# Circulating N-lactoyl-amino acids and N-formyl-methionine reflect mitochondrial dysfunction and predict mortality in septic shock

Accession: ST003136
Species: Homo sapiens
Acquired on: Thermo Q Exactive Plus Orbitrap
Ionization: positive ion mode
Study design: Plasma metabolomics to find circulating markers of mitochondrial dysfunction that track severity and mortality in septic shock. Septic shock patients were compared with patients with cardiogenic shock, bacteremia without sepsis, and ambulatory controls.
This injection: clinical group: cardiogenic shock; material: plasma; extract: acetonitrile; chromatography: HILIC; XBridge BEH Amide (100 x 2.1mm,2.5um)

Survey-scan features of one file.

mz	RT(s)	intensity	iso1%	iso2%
170.081	234	6.7e4	-	-
263.139	234	5.7e4	-	-
345.003	234	5.7e4	-	-
291.069	234	5.2e4	-	-
319.129	234	4.5e4	-	-
630.386	234	4.2e4	-	-
212.082	236	7.3e5	14	-
96.922	236	1.9e5	-	-
134.027	236	1.7e5	-	-
544.306	236	1.1e5	-	-
346.097	236	1.0e5	-	-
88.022	236	7.5e4	-	-
287.100	236	7.0e4	-	-
197.092	236	6.9e4	-	-
138.906	236	6.3e4	-	-
540.282	236	4.6e4	-	-
223.108	236	4.1e4	-	-
291.119	236	4.1e4	-	-
140.903	236	4.1e4	-	-
243.088	237	8.8e5	13	-
189.073	237	5.6e5	-	-
219.084	237	3.4e5	-	-
146.081	237	1.8e5	-	-
270.112	237	1.4e5	-	-
313.100	237	7.7e4	-	-
238.071	237	7.4e4	-	-
236.998	237	6.7e4	-	-
246.097	237	5.2e4	-	-
285.085	237	4.8e4	-	-
174.113	237	4.6e4	-	-
172.133	237	4.3e4	-	-
224.128	237	3.8e4	-	-
162.112	238	3.0e5	-	-
183.069	238	1.8e5	-	-
128.933	238	1.1e5	-	-
224.074	238	1.0e5	-	-
136.048	238	1.0e5	-	-
174.998	238	9.9e4	-	-
227.053	238	8.7e4	-	-
208.118	238	8.4e4	-	-
275.106	238	8.2e4	-	-
214.073	238	6.5e4	-	-
301.141	238	5.9e4	-	-
297.088	238	5.2e4	-	-
214.138	238	4.0e4	-	-
290.160	238	3.8e4	-	-
501.263	238	3.7e4	-	-
118.065	240	1.6e5	-	-
104.992	240	1.4e5	-	-
195.113	240	1.4e5	-	-
205.052	240	8.5e4	-	-
304.129	240	5.1e4	-	-
160.133	241	4.1e5	7	-
164.092	241	2.0e5	-	-
176.037	241	1.9e5	-	-
542.289	241	1.2e5	-	-
212.103	241	9.2e4	-	-
247.105	241	8.9e4	-	-
409.149	241	5.8e4	-	-
525.330	242	2.7e5	-	-
265.035	242	2.6e5	-	-
189.067	242	2.2e5	-	-
115.054	242	2.0e5	-	-
380.256	242	1.4e5	-	-
225.124	242	1.4e5	-	-
73.076	242	1.0e5	-	-
816.473	242	9.7e4	-	-
517.330	242	9.7e4	-	-
158.154	242	6.9e4	-	-
158.060	242	5.1e4	-	-
279.159	242	4.2e4	-	-
484.092	242	4.1e4	-	-
157.076	243	7.9e5	10	-
175.086	243	6.5e5	-	-
219.076	243	3.8e5	-	-
201.065	243	3.1e5	-	-
221.092	243	2.9e5	-	-
158.084	243	2.3e5	-	-
346.155	243	2.2e5	-	-
462.197	243	1.8e5	-	-
173.071	243	1.8e5	-	-
467.152	243	1.7e5	-	-
379.125	243	1.4e5	-	-
228.076	243	1.3e5	-	-
176.128	243	1.1e5	-	-
117.070	243	9.2e4	-	-
427.159	243	7.5e4	-	-
317.160	243	5.7e4	-	-
170.060	244	9.3e5	-	-
117.057	244	6.1e5	12	-
431.169	244	5.8e5	25	-
143.073	244	5.6e5	9	16
189.068	244	4.6e5	-	-
607.312	244	4.2e5	35	28
115.054	244	3.5e5	-	-
218.092	244	3.3e5	-	-
142.065	244	2.7e5	-	-
701.203	244	2.5e5	30	-
353.170	244	2.1e5	-	-
160.076	244	2.1e5	-	-
679.222	244	1.8e5	56	-
338.149	244	1.7e5	-	-
355.004	244	1.3e5	-	-
670.406	244	1.3e5	-	-
156.102	244	8.3e4	-	-
780.551	244	7.6e4	-	-
360.132	244	7.3e4	-	-
89.038	244	7.2e4	-	-
244.108	244	6.2e4	-	-
605.296	244	6.2e4	-	-
116.049	244	6.1e4	-	-
155.060	244	5.8e4	-	-
244.050	244	5.5e4	-	-
417.165	244	5.2e4	-	-
501.198	244	5.1e4	-	-
89.071	244	5.1e4	-	-
91.054	246	1.0e6	8	-
166.078	246	9.9e5	-	-
259.049	246	4.7e5	-	-
475.132	246	4.1e5	24	-
166.076	246	3.7e5	-	-
74.024	246	2.6e5	-	-
304.211	246	1.8e5	-	-
784.582	246	9.4e4	-	-
806.568	246	9.2e4	73	-
314.149	246	7.9e4	-	-
87.055	246	7.0e4	-	-
808.581	246	6.5e4	-	-
167.083	247	9.5e5	-	-
190.086	247	7.5e5	-	-
136.076	247	7.0e5	14	-
453.151	247	4.8e5	22	-
303.170	247	3.6e5	21	-
207.112	247	3.1e5	-	-
513.299	247	2.8e5	31	-
758.569	247	2.5e5	55	-
158.117	247	2.5e5	-	-
148.076	247	2.2e5	-	-
307.144	247	2.2e5	-	-
102.046	247	1.8e5	-	-
200.140	247	1.8e5	-	-
115.075	247	1.5e5	-	-
668.399	247	1.5e5	-	-
119.073	247	1.3e5	-	-
623.307	247	1.0e5	-	-
194.102	247	9.4e4	-	-
99.067	247	8.8e4	-	-
321.119	247	8.5e4	-	-
184.060	247	8.3e4	-	-
287.160	247	8.2e4	-	-
570.320	247	6.3e4	-	-
147.113	247	6.3e4	-	-
110.060	247	5.0e4	-	-
77.038	248	3.6e5	-	-
185.056	248	3.3e5	-	-
163.086	248	3.0e5	-	-
93.070	248	2.7e5	-	-
150.063	248	2.0e5	-	-
234.167	248	1.9e5	-	-
666.384	248	1.9e5	29	-
174.055	248	1.8e5	-	-
188.176	248	1.7e5	-	-
794.467	248	1.6e5	-	-
79.054	248	1.5e5	-	-
261.094	248	1.5e5	-	-
359.111	248	1.3e5	-	-
105.070	248	1.3e5	-	-
810.599	248	1.2e5	46	-
321.180	248	1.2e5	-	-
104.062	248	1.2e5	-	-
275.124	248	1.1e5	-	-
150.055	248	1.0e5	-	-
451.136	248	1.0e5	-	-
214.047	248	9.2e4	-	-
138.013	248	6.8e4	-	-
116.082	248	5.9e4	-	-
112.039	248	4.9e4	-	-
81.053	248	4.1e4	-	-
247.048	249	5.7e5	-	-
646.415	249	3.3e5	46	-
85.028	249	3.0e5	-	-
385.142	249	2.2e5	-	-
782.568	249	2.0e5	-	-
281.113	249	1.5e5	-	-
786.600	249	1.2e5	46	-
303.095	249	1.2e5	-	-
291.031	249	1.1e5	-	-
673.353	249	1.1e5	-	-
236.171	249	9.6e4	-	-
88.039	249	8.6e4	-	-
191.085	249	7.9e4	-	-
765.333	249	6.5e4	-	-
210.050	250	9.7e5	12	-
253.056	250	9.4e5	-	-
130.050	250	6.0e5	-	-
242.046	250	4.6e5	-	-
296.149	250	3.4e5	-	-
477.213	250	2.4e5	29	-
613.299	250	2.2e5	35	-
651.371	250	2.0e5	38	-
214.143	250	1.7e5	-	-
529.294	250	1.6e5	-	-
436.122	250	1.3e5	-	-
173.092	250	1.2e5	-	-
644.400	250	1.1e5	-	-
135.003	250	1.1e5	-	-
269.030	250	9.7e4	-	-
397.110	250	9.6e4	-	-
226.082	250	8.8e4	-	-
629.388	250	6.8e4	-	-
345.142	250	6.8e4	-	-
256.118	251	1.9e5	-	-
361.165	251	9.5e4	-	-
201.051	251	9.1e4	-	-
260.075	251	7.3e4	-	-
641.317	251	6.7e4	-	-
323.135	251	5.8e4	-	-
234.079	251	4.6e4	-	-
246.108	253	8.5e5	10	-
132.095	253	2.1e5	-	-
589.302	253	1.9e5	37	-
256.097	253	1.9e5	-	-
173.129	253	1.3e5	-	-
203.139	253	1.1e5	-	-
133.060	253	8.6e4	-	-
783.572	253	8.6e4	-	-
268.009	253	7.1e4	-	-
182.093	253	6.2e4	-	-
170.092	253	3.8e4	-	-
223.020	254	1.5e5	-	-
323.160	254	1.0e5	-	-
511.283	254	9.5e4	-	-
235.019	254	8.8e4	-	-
361.139	254	7.0e4	-	-
351.158	254	6.1e4	-	-
363.126	254	5.7e4	-	-
489.299	254	5.6e4	-	-
639.301	254	5.4e4	-	-
418.142	254	5.2e4	-	-
285.122	254	4.0e4	-	-
176.066	255	8.2e5	6	-
369.144	255	6.4e5	27	-
87.093	255	1.9e5	-	-
217.068	255	1.7e5	-	-
391.126	255	1.5e5	29	-
188.092	255	1.4e5	-	-
326.146	255	1.3e5	-	-
234.024	255	8.7e4	-	-
358.207	255	7.5e4	-	-
159.076	255	6.3e4	-	-
642.384	255	6.2e4	-	-
479.201	255	5.0e4	-	-
142.061	255	4.1e4	-	-
114.091	256	4.2e5	-	-
620.400	256	3.2e5	30	-
146.118	256	3.1e5	-	-
563.246	256	3.0e5	29	-
655.297	256	2.1e5	36	15
672.358	256	2.1e5	-	-
242.051	256	2.1e5	-	-
366.187	256	1.4e5	-	-
585.227	256	1.0e5	-	-
103.050	256	8.2e4	-	-
117.114	256	5.6e4	-	-
75.031	256	4.8e4	-	-
190.107	256	4.4e4	-	-
146.980	256	4.1e4	-	-
153.090	256	4.1e4	-	-
176.029	257	5.3e5	4	-
80.049	257	4.5e5	-	-
273.048	257	4.3e5	10	-
558.290	257	4.0e5	26	-
640.368	257	2.1e5	33	-
132.066	257	1.5e5	-	-
264.033	257	1.4e5	-	-
90.055	257	1.3e5	-	-
347.221	257	1.3e5	-	-
154.084	257	1.2e5	-	-
314.180	257	1.1e5	-	-
181.046	257	9.5e4	-	-
184.064	257	6.6e4	-	-
286.114	257	6.4e4	-	-
629.401	257	5.4e4	-	-
634.356	257	4.4e4	-	-
93.065	257	4.3e4	-	-
276.134	257	4.0e4	-	-
224.064	257	3.5e4	-	-
187.058	259	8.3e5	-	-
137.068	259	4.0e5	-	-
230.139	259	1.4e5	-	-
277.104	259	1.2e5	-	-
127.050	259	1.1e5	-	-
616.369	259	8.8e4	44	-
190.155	259	8.7e4	-	-
200.092	259	6.3e4	-	-
371.032	259	5.0e4	-	-
255.123	259	4.5e4	-	-
289.040	260	4.2e5	9	-
283.033	260	3.1e5	9	-
223.108	260	3.0e5	9	-
473.064	260	2.1e5	-	-
147.047	260	1.5e5	-	-
533.110	260	1.0e5	-	-
638.355	260	1.0e5	40	-
240.084	260	1.0e5	-	-
253.128	260	9.9e4	-	-
189.123	260	8.1e4	-	-
174.112	260	7.3e4	-	-
164.074	260	6.8e4	-	-
305.014	260	6.2e4	-	-
197.081	260	4.9e4	-	-
70.065	260	4.6e4	-	-
155.045	260	4.3e4	-	-
265.043	260	4.2e4	-	-
404.958	260	3.9e4	-	-
122.081	261	6.6e5	-	-
168.077	261	5.1e5	10	-
263.139	261	4.8e5	15	-
245.077	261	2.6e5	-	-
618.384	261	2.5e5	35	-
546.254	261	2.1e5	26	-
215.064	261	1.5e5	-	-
551.210	261	1.1e5	-	-
495.046	261	1.1e5	-	-
209.056	261	8.9e4	-	-
162.022	261	5.8e4	-	-
160.043	261	4.9e4	-	-
543.280	261	3.7e4	-	-
159.113	262	4.3e5	8	-
258.074	262	3.2e5	-	-
104.992	262	1.9e5	-	-
413.017	262	1.5e5	-	-
637.355	262	1.3e5	-	-
632.400	262	1.1e5	42	-
264.082	262	9.6e4	-	-
615.374	262	8.8e4	-	-
385.310	262	7.9e4	-	-
203.116	262	5.6e4	-	-
434.999	262	4.8e4	-	-
253.100	262	4.3e4	-	-
84.081	263	5.4e5	-	-
268.090	263	2.5e5	-	-
209.102	263	1.3e5	-	-
184.097	263	1.1e5	-	-
403.320	263	8.7e4	-	-
304.161	263	8.3e4	-	-
188.128	263	8.3e4	-	-
284.064	263	6.8e4	-	-
223.169	263	6.3e4	-	-
659.337	263	5.3e4	-	-
89.035	263	4.1e4	-	-
344.911	263	3.9e4	-	-
277.089	263	3.9e4	-	-
160.097	265	3.1e5	-	-
165.013	265	2.4e5	-	-
140.037	265	1.5e5	-	-
243.134	265	7.9e4	-	-
305.086	265	7.8e4	-	-
344.158	265	6.9e4	-	-
746.467	265	4.6e4	-	-
237.087	266	7.2e5	11	-
144.066	266	5.8e5	-	-
80.049	266	5.2e5	-	-
259.069	266	3.4e5	11	-
243.074	266	3.3e5	-	-
220.108	266	2.4e5	-	-
152.071	266	2.3e5	-	-
182.081	266	2.3e5	-	-
171.113	266	2.2e5	-	-
164.071	266	2.1e5	-	-
274.165	266	2.1e5	-	-
228.994	266	1.4e5	-	-
134.118	266	1.2e5	-	-
769.365	266	1.1e5	-	-
281.051	266	1.0e5	-	-
322.176	266	9.9e4	-	-
279.134	266	9.8e4	-	-
275.043	266	6.4e4	-	-
162.019	266	6.1e4	-	-
184.001	266	5.8e4	-	-
604.311	266	5.7e4	-	-
380.229	266	5.6e4	-	-
205.155	266	4.1e4	-	-
337.175	267	8.2e5	17	-
176.066	267	5.9e5	-	-
215.103	267	5.8e5	-	-
221.045	267	4.9e5	-	-
199.063	267	4.4e5	-	-
80.948	267	3.4e5	-	-
319.165	267	2.9e5	-	-
174.050	267	2.3e5	-	-
348.238	267	1.5e5	-	-
82.065	267	1.3e5	-	-
156.065	267	1.2e5	-	-
158.081	267	1.0e5	-	-
265.056	267	9.4e4	-	-
159.149	267	8.4e4	-	-
673.307	267	8.2e4	-	-
275.124	267	8.0e4	-	-
115.075	267	6.6e4	-	-
